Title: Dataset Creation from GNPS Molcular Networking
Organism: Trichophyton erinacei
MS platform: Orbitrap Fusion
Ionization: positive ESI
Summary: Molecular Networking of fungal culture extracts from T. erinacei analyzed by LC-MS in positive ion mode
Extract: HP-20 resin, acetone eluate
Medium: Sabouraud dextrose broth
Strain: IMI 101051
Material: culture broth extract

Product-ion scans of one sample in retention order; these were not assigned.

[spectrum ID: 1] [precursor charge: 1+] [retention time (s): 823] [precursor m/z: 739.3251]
|Ion m/z|RelativeIntensity|
|:---|:---|
|302.1330|53|
|353.1911|42|
|354.1761|10|
|359.1650|19|
|381.2291|28|
|382.1930|6|
|410.3091|35|
|411.3581|8|
|420.1570|19|
|438.2171|100|
|439.1470|32|
|551.2141|23|
|552.2360|7|
|569.2501|69|
|570.3821|17|
|626.3290|14|
|664.2950|10|
|721.3060|9|
//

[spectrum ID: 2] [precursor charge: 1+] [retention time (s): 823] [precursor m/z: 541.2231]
|Ion m/z|RelativeIntensity|
|:---|:---|
|397.2121|14|
|408.2551|9|
|410.1430|8|
|426.2841|9|
|427.1461|9|
|451.1430|9|
|492.1960|7|
|494.1981|9|
|495.1611|18|
|496.1601|15|
|497.2701|11|
|505.2251|12|
|512.2921|12|
|513.2311|36|
|514.1810|18|
|522.1830|26|
|523.2231|100|
|524.2181|33|
//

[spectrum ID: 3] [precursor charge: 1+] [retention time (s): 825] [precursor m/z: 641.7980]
|Ion m/z|RelativeIntensity|
|:---|:---|
|294.2730|6|
|381.6700|5|
|396.0580|4|
|404.2950|5|
|470.2671|8|
|514.1511|6|
|549.7040|4|
|557.2090|4|
|558.2131|4|
|566.8030|5|
|589.0751|8|
|595.8190|4|
|597.0161|6|
|611.3141|12|
|623.8370|6|
|624.6540|6|
|632.6501|13|
|633.2870|100|
//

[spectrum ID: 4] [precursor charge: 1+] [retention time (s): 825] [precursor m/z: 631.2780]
|Ion m/z|RelativeIntensity|
|:---|:---|
|379.1670|15|
|470.8451|12|
|484.8711|11|
|517.1490|13|
|565.3431|18|
|582.2161|13|
|584.2640|24|
|585.1741|25|
|586.2161|21|
|587.1951|13|
|595.2450|18|
|601.0950|26|
|602.2471|24|
|603.2060|46|
|604.2281|17|
|612.2211|80|
|613.2930|100|
|614.2081|43|
//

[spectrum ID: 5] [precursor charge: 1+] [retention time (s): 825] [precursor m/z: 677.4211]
|Ion m/z|RelativeIntensity|
|:---|:---|
|327.1821|19|
|331.1670|14|
|382.0940|19|
|504.8911|16|
|588.1780|17|
|612.7081|15|
|629.2581|17|
|631.1921|23|
|632.4371|21|
|633.5421|30|
|634.2211|18|
|648.2400|22|
|649.2980|39|
|655.5031|42|
|656.4100|13|
|658.4700|20|
|659.1830|100|
|660.3141|41|
//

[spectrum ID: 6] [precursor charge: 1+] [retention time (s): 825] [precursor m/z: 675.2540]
|Ion m/z|RelativeIntensity|
|:---|:---|
|451.2591|11|
|544.2151|11|
|562.2571|12|
|608.2841|23|
|613.2601|11|
|628.2070|11|
|629.2861|22|
|630.2220|16|
|631.2410|14|
|632.1960|13|
|638.2131|26|
|639.2101|36|
|640.1390|11|
|646.2801|31|
|647.3221|48|
|656.2111|66|
|657.2411|100|
|658.1421|45|
//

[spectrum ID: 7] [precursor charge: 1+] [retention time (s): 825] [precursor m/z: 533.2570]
|Ion m/z|RelativeIntensity|
|:---|:---|
|323.2491|43|
|353.1840|10|
|369.1810|8|
|371.1880|35|
|374.1650|12|
|389.2021|22|
|402.1820|39|
|403.0960|11|
|467.2451|27|
|485.1870|14|
|487.1880|11|
|488.2261|12|
|497.2271|23|
|505.2040|23|
|506.1951|11|
|514.2300|26|
|515.2531|100|
|516.1780|25|
//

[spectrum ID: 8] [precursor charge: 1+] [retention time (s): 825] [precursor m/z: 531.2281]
|Ion m/z|RelativeIntensity|
|:---|:---|
|372.1601|14|
|399.1160|9|
|400.1981|21|
|457.0701|16|
|471.1940|9|
|472.2131|9|
|483.1901|14|
|484.1421|20|
|485.1561|18|
|486.1041|22|
|487.2661|10|
|488.1570|10|
|495.1951|23|
|496.1850|9|
|503.2050|48|
|504.2241|26|
|513.1771|100|
|514.1810|58|
//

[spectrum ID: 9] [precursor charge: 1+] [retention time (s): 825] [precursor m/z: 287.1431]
|Ion m/z|RelativeIntensity|
|:---|:---|
|227.1400|92|
|228.0731|15|
|241.0650|6|
|259.1981|2|
|269.1681|100|
|270.1561|25|
|270.9501|3|
//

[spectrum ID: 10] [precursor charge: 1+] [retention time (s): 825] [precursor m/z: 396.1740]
|Ion m/z|RelativeIntensity|
|:---|:---|
|222.2551|21|
|240.0660|13|
|267.1161|71|
|268.0950|22|
|285.1380|19|
|321.1701|14|
|349.1891|37|
|350.1360|39|
|351.1271|50|
|352.0950|25|
|366.2610|29|
|367.1641|57|
|368.1681|55|
|369.1190|20|
|377.2041|34|
|378.1190|100|
|379.1560|70|
|380.0110|15|
//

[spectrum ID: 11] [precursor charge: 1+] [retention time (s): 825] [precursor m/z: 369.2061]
|Ion m/z|RelativeIntensity|
|:---|:---|
|240.0340|18|
|249.0520|30|
|255.1640|23|
|256.1240|28|
|270.2771|34|
|277.0881|21|
|284.0891|66|
|285.1551|20|
|298.1381|100|
|300.0370|18|
|323.2191|37|
|324.1601|34|
|325.0571|34|
|325.9130|25|
|341.2001|52|
|350.1700|33|
|351.1611|90|
|352.2391|46|
//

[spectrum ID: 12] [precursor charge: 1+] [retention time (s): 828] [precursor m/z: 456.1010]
|Ion m/z|RelativeIntensity|
|:---|:---|
|261.0951|4|
|299.2030|4|
|309.0970|12|
|310.0981|3|
|327.1241|6|
|381.1611|3|
|408.1050|100|
|409.1150|26|
|410.0661|5|
|427.1891|2|
|428.1951|5|
|437.2851|3|
|438.1750|43|
|439.1820|13|
//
